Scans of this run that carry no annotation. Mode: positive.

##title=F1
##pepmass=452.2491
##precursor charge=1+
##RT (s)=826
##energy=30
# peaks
61.680 (60) 61.914 (58) 78.035 (65) 78.698 (61) 89.485 (64)
110.566 (60) 133.086 (100) 241.543 (63)
$$$$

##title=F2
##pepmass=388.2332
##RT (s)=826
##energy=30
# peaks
88.112 (100) 100.117 (20) 124.876 (20) 156.004 (19)
$$$$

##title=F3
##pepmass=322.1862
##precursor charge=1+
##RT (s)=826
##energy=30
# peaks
60.218 (78) 84.184 (89) 88.797 (100) 114.261 (77) 125.420 (87)
177.361 (80) 284.834 (87)
$$$$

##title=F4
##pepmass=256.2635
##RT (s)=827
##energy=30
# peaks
95.127 (16) 154.107 (17) 202.822 (24) 256.263 (100)
$$$$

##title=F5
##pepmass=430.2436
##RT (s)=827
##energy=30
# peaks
63.680 (58) 85.581 (49) 88.112 (100) 146.140 (52) 259.908 (54)
$$$$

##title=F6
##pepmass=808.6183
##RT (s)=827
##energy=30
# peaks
86.096 (28) 95.086 (4) 109.101 (2) 146.982 (100) 184.073 (38)
311.050 (2) 453.235 (3) 603.534 (30) 604.541 (4) 625.516 (75)
626.518 (8) 749.509 (40) 750.512 (6)
$$$$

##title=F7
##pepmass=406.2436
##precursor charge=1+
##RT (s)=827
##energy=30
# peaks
58.410 (59) 83.822 (61) 88.112 (100) 118.796 (59) 176.609 (54)
217.292 (59) 222.239 (64) 263.194 (56)
$$$$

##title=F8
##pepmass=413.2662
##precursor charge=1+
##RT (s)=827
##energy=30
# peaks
59.060 (31) 413.268 (100)
$$$$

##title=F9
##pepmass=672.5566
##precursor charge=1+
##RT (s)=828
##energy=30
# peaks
89.060 (76) 100.671 (41) 133.086 (100) 246.735 (42)
$$$$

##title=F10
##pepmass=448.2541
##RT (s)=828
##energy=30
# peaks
88.112 (100) 97.064 (40)
$$$$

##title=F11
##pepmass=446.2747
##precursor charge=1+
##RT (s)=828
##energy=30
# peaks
53.060 (30) 88.112 (100) 102.128 (34) 113.059 (34)
$$$$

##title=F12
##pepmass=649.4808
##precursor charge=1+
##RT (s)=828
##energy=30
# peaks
139.514 (19) 649.476 (100)
$$$$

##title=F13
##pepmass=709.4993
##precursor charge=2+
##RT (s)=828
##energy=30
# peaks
161.336 (40) 194.538 (44) 228.303 (50) 368.355 (72) 609.445 (45)
635.438 (45) 709.505 (100) 795.038 (55) 968.547 (46)
$$$$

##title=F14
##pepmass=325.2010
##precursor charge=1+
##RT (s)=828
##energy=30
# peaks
76.211 (93) 131.041 (100) 172.918 (91) 221.121 (85)
$$$$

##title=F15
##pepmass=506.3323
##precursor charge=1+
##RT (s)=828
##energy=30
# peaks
88.112 (100) 97.064 (100) 156.920 (80) 335.035 (80) 374.389 (72)
$$$$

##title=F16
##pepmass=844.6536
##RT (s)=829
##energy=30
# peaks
184.043 (2) 184.073 (100) 786.596 (7)
$$$$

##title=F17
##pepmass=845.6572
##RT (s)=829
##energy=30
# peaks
146.981 (39) 184.073 (100) 185.077 (10) 237.952 (3) 641.548 (11)
663.531 (48) 787.514 (17)
$$$$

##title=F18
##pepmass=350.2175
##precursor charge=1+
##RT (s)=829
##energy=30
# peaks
51.536 (85) 83.252 (93) 129.908 (100) 321.728 (86)
$$$$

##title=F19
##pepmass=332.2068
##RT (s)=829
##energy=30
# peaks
55.470 (73) 114.538 (80) 141.808 (76) 145.502 (80) 169.086 (100)
205.202 (90) 314.858 (87)
$$$$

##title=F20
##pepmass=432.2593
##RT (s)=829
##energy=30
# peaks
66.403 (36) 88.112 (100) 97.064 (42) 135.335 (43) 242.404 (41)
$$$$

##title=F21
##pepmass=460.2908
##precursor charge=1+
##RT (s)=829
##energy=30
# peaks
88.112 (76) 159.066 (100) 204.227 (46) 322.903 (35) 443.164 (37)
451.453 (35)
$$$$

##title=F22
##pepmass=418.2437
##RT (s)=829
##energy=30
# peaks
74.097 (50) 88.112 (100) 261.817 (60) 367.932 (50)
$$$$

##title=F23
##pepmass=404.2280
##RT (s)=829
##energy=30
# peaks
54.191 (46) 68.285 (56) 70.364 (41) 88.112 (100) 91.644 (42)
98.326 (45) 105.794 (43) 111.349 (40)
$$$$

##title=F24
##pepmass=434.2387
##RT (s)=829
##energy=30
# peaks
59.060 (65) 88.112 (100) 149.825 (59) 198.203 (51)
$$$$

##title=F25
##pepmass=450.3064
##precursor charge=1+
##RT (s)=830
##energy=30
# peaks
88.112 (100) 99.044 (86) 154.176 (94) 235.956 (77)
$$$$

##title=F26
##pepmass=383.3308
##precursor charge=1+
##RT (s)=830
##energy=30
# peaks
123.082 (21) 166.190 (25) 220.919 (23) 296.079 (27) 383.330 (100)
$$$$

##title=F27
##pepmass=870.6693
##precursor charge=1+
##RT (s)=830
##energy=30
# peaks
127.513 (5) 184.073 (100) 447.504 (6)
$$$$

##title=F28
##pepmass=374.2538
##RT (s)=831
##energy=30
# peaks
76.294 (90) 100.333 (98) 143.439 (100) 146.319 (99) 146.695 (81)
265.875 (97) 334.342 (93)
$$$$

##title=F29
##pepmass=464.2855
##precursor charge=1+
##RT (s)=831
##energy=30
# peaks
100.126 (87) 105.988 (97) 118.845 (89) 256.242 (100)
$$$$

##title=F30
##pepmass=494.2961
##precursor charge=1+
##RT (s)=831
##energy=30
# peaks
52.828 (92) 97.065 (92) 188.184 (100) 311.582 (94)
$$$$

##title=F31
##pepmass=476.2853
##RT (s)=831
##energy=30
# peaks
59.060 (83) 88.112 (100) 137.062 (57) 306.834 (65) 455.745 (70)
$$$$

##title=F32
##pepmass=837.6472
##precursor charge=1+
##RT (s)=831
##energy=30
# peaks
88.112 (42) 180.941 (18) 184.074 (100) 261.981 (22) 359.261 (20)
$$$$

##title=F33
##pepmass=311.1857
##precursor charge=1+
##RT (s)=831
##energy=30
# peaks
96.958 (92) 111.081 (83) 122.067 (100) 303.345 (97)
$$$$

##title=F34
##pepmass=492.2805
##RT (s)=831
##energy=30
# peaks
59.060 (45) 88.112 (45) 102.128 (100) 137.010 (42) 156.018 (37)
$$$$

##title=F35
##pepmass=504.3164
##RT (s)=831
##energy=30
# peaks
59.060 (55) 82.907 (36) 88.112 (100) 176.830 (42)
$$$$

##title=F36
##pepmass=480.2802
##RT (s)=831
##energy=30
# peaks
53.773 (100) 106.978 (98) 143.531 (73) 254.361 (77) 367.075 (89)
374.518 (78) 407.901 (80)
$$$$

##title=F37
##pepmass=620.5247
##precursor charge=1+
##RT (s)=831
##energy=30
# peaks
131.851 (70) 184.072 (98) 374.546 (100)
$$$$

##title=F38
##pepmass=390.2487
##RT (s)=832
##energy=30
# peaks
62.055 (8) 71.085 (14) 88.112 (11) 124.091 (9) 149.023 (100)
268.764 (9)
$$$$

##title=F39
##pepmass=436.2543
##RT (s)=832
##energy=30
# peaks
57.070 (19) 65.907 (14) 72.945 (15) 120.953 (16) 136.055 (16)
140.921 (14) 149.023 (100) 167.034 (16) 191.151 (15) 294.047 (12)
420.877 (16)
$$$$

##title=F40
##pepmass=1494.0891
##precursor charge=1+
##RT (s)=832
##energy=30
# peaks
184.073 (75) 185.076 (8) 350.887 (5) 359.259 (34) 392.294 (16)
577.523 (7) 603.536 (100) 604.538 (9) 638.376 (5)
$$$$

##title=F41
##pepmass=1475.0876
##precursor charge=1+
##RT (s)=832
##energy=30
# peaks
163.060 (25) 556.299 (25) 577.517 (98) 578.392 (22) 578.523 (64)
615.534 (97) 616.539 (100) 687.593 (24)
$$$$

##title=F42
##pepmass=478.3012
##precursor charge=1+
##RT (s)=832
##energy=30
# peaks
73.087 (16) 88.112 (100) 97.065 (24)
$$$$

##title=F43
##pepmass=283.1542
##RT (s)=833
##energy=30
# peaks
61.461 (93) 84.798 (96) 103.517 (100) 116.787 (88)
$$$$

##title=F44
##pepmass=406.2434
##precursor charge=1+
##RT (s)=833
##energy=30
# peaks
56.096 (79) 93.567 (72) 99.274 (71) 157.573 (79) 204.340 (100)
225.434 (74) 245.792 (81)
$$$$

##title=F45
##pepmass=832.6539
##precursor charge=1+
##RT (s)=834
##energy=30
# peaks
88.112 (2) 104.108 (3) 184.073 (100) 185.077 (2) 259.227 (2)
604.537 (6) 774.604 (5)
$$$$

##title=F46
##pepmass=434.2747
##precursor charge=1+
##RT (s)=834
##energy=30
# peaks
59.060 (56) 72.003 (59) 88.112 (100) 383.916 (61)
$$$$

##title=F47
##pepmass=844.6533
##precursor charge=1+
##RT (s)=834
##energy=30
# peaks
102.128 (23) 146.982 (63) 184.073 (100) 185.077 (18) 542.016 (12)
641.550 (18) 663.527 (72) 787.507 (23)
$$$$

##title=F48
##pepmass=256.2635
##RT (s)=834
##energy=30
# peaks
70.136 (14) 80.368 (15) 83.617 (15) 111.044 (17) 138.834 (16)
174.764 (13) 256.263 (100)
$$$$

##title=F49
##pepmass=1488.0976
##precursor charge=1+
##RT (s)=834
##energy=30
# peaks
265.252 (7) 308.294 (2) 603.535 (100) 604.537 (12)
$$$$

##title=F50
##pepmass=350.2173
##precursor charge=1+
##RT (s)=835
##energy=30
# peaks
64.607 (83) 72.926 (86) 75.477 (96) 254.556 (82) 286.393 (100)
$$$$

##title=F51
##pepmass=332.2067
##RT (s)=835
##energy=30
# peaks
67.022 (87) 96.829 (79) 169.086 (100) 246.898 (74) 329.615 (80)
$$$$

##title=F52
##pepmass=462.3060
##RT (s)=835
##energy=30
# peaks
53.923 (84) 141.064 (87) 283.491 (100) 307.187 (100)
$$$$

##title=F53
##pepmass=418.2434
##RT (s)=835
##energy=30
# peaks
56.391 (47) 70.679 (49) 77.228 (48) 88.112 (100) 239.433 (49)
$$$$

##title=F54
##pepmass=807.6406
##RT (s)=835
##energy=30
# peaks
86.096 (12) 132.058 (6) 146.982 (25) 184.073 (100) 185.077 (12)
187.805 (6) 238.932 (6) 444.342 (6) 603.527 (6) 625.517 (25)
694.553 (5) 749.517 (16)
$$$$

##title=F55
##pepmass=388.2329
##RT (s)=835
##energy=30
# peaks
88.112 (100) 115.876 (42) 221.944 (44) 336.832 (52)
$$$$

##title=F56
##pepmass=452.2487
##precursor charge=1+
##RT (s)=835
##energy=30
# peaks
59.945 (90) 67.032 (83) 133.086 (100) 310.077 (92)
$$$$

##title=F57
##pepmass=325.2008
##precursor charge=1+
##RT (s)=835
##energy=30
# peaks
54.909 (97) 75.089 (87) 77.019 (83) 135.037 (89) 169.085 (88)
195.989 (83) 253.279 (100)
$$$$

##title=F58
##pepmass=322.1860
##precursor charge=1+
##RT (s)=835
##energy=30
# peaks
173.018 (97) 175.144 (89) 245.811 (97) 293.056 (100)
$$$$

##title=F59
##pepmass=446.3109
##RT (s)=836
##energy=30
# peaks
83.984 (44) 88.112 (100) 124.127 (48) 249.101 (52) 330.805 (48)
337.818 (50)
$$$$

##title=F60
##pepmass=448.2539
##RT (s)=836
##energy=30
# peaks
79.248 (36) 88.112 (100) 136.687 (33) 276.970 (44) 283.975 (33)
290.399 (37) 316.526 (41)
$$$$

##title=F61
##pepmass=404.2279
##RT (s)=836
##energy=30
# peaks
88.112 (100) 129.993 (83) 180.842 (75) 194.993 (79)
$$$$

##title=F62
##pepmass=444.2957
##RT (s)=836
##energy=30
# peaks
50.317 (100) 60.486 (90) 74.097 (99) 111.639 (93)
$$$$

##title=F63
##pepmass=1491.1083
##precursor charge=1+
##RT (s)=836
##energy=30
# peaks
164.858 (5) 184.073 (100) 581.028 (6) 603.535 (49) 604.538 (79)
605.542 (59) 606.544 (15)
$$$$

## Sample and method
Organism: Caenorhabditis elegans
Instrument: Thermo Orbitrap ID-X Tribrid
Study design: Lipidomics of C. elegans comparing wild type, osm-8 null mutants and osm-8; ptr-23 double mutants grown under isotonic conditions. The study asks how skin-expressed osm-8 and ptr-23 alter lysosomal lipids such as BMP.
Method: positive mode lipidomics, C18
Medium: NGM plates with OP50, 51 mM NaCl
Time: day 1 adult
Material: whole worms (day 1 adults)
Genotype: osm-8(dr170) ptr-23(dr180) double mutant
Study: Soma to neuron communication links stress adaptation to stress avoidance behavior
